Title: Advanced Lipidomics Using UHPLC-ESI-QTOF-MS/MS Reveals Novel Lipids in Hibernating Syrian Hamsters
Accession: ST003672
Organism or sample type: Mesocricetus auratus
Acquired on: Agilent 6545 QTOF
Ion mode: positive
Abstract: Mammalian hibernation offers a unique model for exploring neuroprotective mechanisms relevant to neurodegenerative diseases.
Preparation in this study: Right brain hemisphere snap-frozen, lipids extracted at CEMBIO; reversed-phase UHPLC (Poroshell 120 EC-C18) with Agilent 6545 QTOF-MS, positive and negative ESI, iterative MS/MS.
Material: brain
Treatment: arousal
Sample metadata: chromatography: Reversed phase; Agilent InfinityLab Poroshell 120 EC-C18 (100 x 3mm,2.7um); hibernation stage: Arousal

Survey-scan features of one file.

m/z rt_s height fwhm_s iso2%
126.127 600 4.8e2 23 -
242.977 601 7.0e2 83 -
210.196 601 6.0e2 17 -
770.604 601 5.3e2 6 -
682.633 601 4.6e2 16 -
181.169 602 5.5e2 11 -
103.956 603 6.2e2 94 -
202.180 603 5.9e2 37 -
466.370 603 4.7e2 11 -
537.535 604 1.3e3 24 -
170.998 604 6.8e2 105 -
251.185 604 6.4e2 9 -
596.591 605 1.8e3 21 -
551.631 605 1.6e3 21 -
553.369 605 1.4e3 23 -
521.336 605 4.5e2 71 -
830.505 606 9.1e2 16 -
858.598 606 6.0e2 12 -
202.962 607 4.9e2 20 -
684.203 608 1.5e3 12 -
870.519 608 1.4e3 13 -
129.107 608 5.2e2 6 -
517.416 609 1.2e3 26 -
685.203 609 1.1e3 12 -
976.464 609 1.1e3 12 -
554.373 609 5.2e2 16 -
119.050 609 4.6e2 11 -
686.202 610 9.8e2 10 -
782.506 610 5.2e2 11 -
700.564 610 4.8e2 14 -
738.543 611 2.8e3 11 -
755.610 611 1.4e3 21 -
894.668 611 1.4e3 9 -
574.514 611 1.2e3 10 -
852.510 611 1.1e3 16 -
806.642 611 7.8e2 21 -
1512.097 611 7.4e2 8 -
627.534 611 6.4e2 15 -
559.431 611 4.9e2 42 -
429.289 612 3.1e3 10 -
777.647 612 1.3e3 11 -
552.535 612 9.6e2 11 -
714.541 612 7.9e2 20 -
534.524 612 7.7e2 9 -
870.476 612 7.7e2 15 -
778.565 612 5.8e2 17 -
539.513 612 5.6e2 53 -
629.503 612 5.4e2 25 -
741.598 612 5.4e2 9 -
934.511 612 5.3e2 10 -
443.305 613 3.3e3 11 -
423.336 613 2.8e3 10 -
457.321 613 2.3e3 10 -
1000.465 613 2.2e3 15 25
854.506 613 2.0e3 13 -
1536.096 613 1.4e3 9 54
910.509 613 1.1e3 14 -
415.274 613 1.0e3 11 -
1082.467 613 8.6e2 13 43
992.516 613 7.0e2 10 -
828.506 613 6.9e2 19 -
1558.079 613 6.4e2 9 -
616.465 613 5.5e2 55 -
1008.510 613 5.3e2 7 -
898.498 613 5.0e2 15 -
465.387 613 5.0e2 15 -
471.323 613 4.8e2 7 -
820.641 613 4.7e2 9 -
894.520 614 3.0e3 13 22
798.540 614 1.1e3 14 -
806.508 614 8.6e2 10 -
760.527 614 7.9e2 10 -
515.347 614 7.5e2 11 -
932.472 614 5.9e2 10 -
792.620 614 5.9e2 12 -
226.181 614 5.3e2 7 -
559.380 614 4.8e2 12 -
784.665 615 1.6e3 10 -
437.352 615 1.3e3 11 -
599.460 615 1.2e3 28 -
920.514 615 1.1e3 14 -
834.606 615 1.0e3 17 -
727.582 615 6.8e2 11 -
457.410 615 5.9e2 25 -
1016.605 615 5.4e2 13 -
976.522 615 5.2e2 11 -
950.508 615 5.0e2 11 -
788.671 616 2.6e3 10 -
934.601 616 1.9e3 12 -
792.670 616 1.6e3 12 -
897.497 616 1.1e3 14 -
855.509 616 1.1e3 12 -
774.542 616 1.0e3 18 -
135.044 616 6.9e2 32 -
251.186 616 6.3e2 13 -
367.270 616 6.1e2 38 -
796.523 616 5.5e2 20 -
890.637 617 1.9e3 11 27
178.125 617 1.1e3 49 -
864.623 617 5.8e2 8 -
807.647 617 5.0e2 22 -
752.600 618 2.7e3 11 17
754.565 618 6.9e2 17 -
400.292 618 6.8e2 89 -
211.143 618 5.8e2 66 -
820.522 618 5.4e2 12 -
730.618 619 1.8e3 12 23
382.281 619 4.7e2 27 -
484.413 619 4.6e2 9 -
745.621 620 2.6e3 14 17
122.054 621 8.7e2 8 -
775.544 621 7.2e2 15 -
169.133 621 6.3e2 81 -
624.603 621 4.9e2 17 -
149.100 621 4.7e2 46 -
130.086 622 7.5e2 99 -
813.619 623 2.3e3 19 -
838.550 623 6.0e2 27 -
140.068 624 4.6e2 39 -
178.123 626 1.1e3 23 -
186.994 626 5.6e2 28 -
777.614 626 5.0e2 7 -
162.112 628 1.1e3 64 -
210.113 629 5.1e2 63 -
358.207 629 4.6e2 33 -
206.913 630 8.4e2 42 -
740.555 630 5.7e2 10 -
236.969 630 4.7e2 24 -
132.138 631 5.0e2 58 -
714.587 632 7.8e2 22 -
440.358 632 5.1e2 21 -
164.923 633 1.1e3 40 -
264.964 633 5.3e2 39 -
185.014 633 4.7e2 18 -
818.605 634 6.7e2 11 -
190.942 635 2.4e3 57 -
313.274 635 6.2e2 9 -
446.259 635 5.0e2 15 -
123.091 636 5.6e2 44 -
662.593 636 4.7e2 19 -
640.621 637 5.3e2 8 -
333.300 637 5.2e2 39 -
824.658 638 1.9e3 12 20
926.597 638 1.1e3 12 -
106.966 639 1.5e3 70 -
115.087 639 5.5e2 15 -
186.912 639 4.7e2 29 -
188.968 640 1.2e3 64 -
742.617 640 5.3e2 15 -
120.983 640 5.1e2 36 -
198.993 641 1.1e3 94 -
828.692 641 1.1e3 12 -
148.954 641 1.0e3 62 -
110.083 641 5.6e2 23 -
144.927 641 5.0e2 27 -
850.673 641 4.8e2 12 -
252.123 642 5.2e2 27 -
228.984 642 5.0e2 40 -
314.933 642 4.6e2 21 -
208.133 643 6.8e2 41 -
180.126 643 5.6e2 34 -
246.928 643 5.0e2 37 -
258.181 644 6.6e2 89 -
202.181 644 5.3e2 35 -
820.612 645 6.0e2 21 -
578.550 645 4.9e2 13 -
159.037 645 4.5e2 53 -
636.603 646 1.3e3 15 -
345.232 646 6.2e2 45 -
797.586 647 5.7e2 22 -
160.973 647 5.2e2 19 -
311.183 647 4.5e2 18 -
230.957 648 1.1e3 47 -
232.930 648 6.2e2 53 -
626.659 648 5.6e2 18 -
832.651 649 8.0e2 21 -
228.178 649 7.3e2 64 -
185.013 649 5.3e2 29 -
226.134 650 8.5e2 66 -
777.609 650 6.4e2 12 -
684.560 650 4.8e2 18 -
766.571 650 4.7e2 15 -
742.571 651 7.8e2 19 -
337.146 651 5.3e2 30 -
269.035 651 5.1e2 39 -
199.029 651 4.7e2 29 -
119.049 651 4.5e2 16 -
796.522 652 2.0e3 13 -
878.525 652 6.1e2 16 -
226.988 652 4.6e2 47 -
676.527 653 1.6e3 12 -
202.962 653 6.4e2 46 -
300.289 655 4.8e2 37 -
252.159 656 4.8e2 37 -
455.350 657 4.7e2 22 -
213.158 658 4.6e2 27 -
1008.469 659 1.2e3 12 -
378.329 659 5.1e2 13 -
227.023 659 4.9e2 12 -
131.006 659 4.8e2 52 -
